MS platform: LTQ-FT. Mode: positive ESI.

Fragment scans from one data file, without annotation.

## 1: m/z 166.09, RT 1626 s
119.92 | 100%
149.01 | 4%

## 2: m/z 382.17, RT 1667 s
201.98 | 7%
220.12 | 100%

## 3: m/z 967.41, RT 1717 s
931.06 | 8%
967.45 | 100%

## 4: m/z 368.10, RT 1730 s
187.89 | 2%
206.07 | 100%

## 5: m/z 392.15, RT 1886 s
148.95 | 5%
245.08 | 100%
263.08 | 10%
317.13 | 5%
374.31 | 7%

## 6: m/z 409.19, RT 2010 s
145.96 | 5%
188.00 | 44%
205.01 | 100%

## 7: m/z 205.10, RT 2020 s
187.96 | 100%

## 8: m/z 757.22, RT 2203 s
271.02 | 6%
433.18 | 3%
449.20 | 5%
457.28 | 7%
475.29 | 3%
491.21 | 8%
511.23 | 4%
515.30 | 4%
545.21 | 15%
557.15 | 3%
559.30 | 4%
575.23 | 4%
577.33 | 6%
593.23 | 49%
595.20 | 10%
611.30 | 100%
619.23 | 4%
637.27 | 5%
691.12 | 2%
721.28 | 4%
739.16 | 15%
757.40 | 5%

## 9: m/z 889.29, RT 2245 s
271.07 | 14%
272.18 | 9%
433.17 | 29%
434.13 | 27%
595.17 | 4%
596.15 | 7%
741.18 | 18%
742.20 | 100%
743.10 | 2%
889.29 | 29%

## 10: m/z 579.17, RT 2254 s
313.15 | 7%
337.16 | 3%
367.21 | 4%
397.19 | 3%
415.15 | 20%
433.13 | 100%

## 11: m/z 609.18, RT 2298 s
301.10 | 2%
343.19 | 8%
367.25 | 3%
397.14 | 6%
427.17 | 4%
445.18 | 24%
463.19 | 100%
488.23 | 3%
590.19 | 3%
591.23 | 2%

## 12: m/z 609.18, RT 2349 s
301.20 | 2%
343.17 | 8%
367.18 | 3%
397.15 | 5%
409.27 | 2%
427.19 | 5%
445.25 | 25%
463.16 | 100%
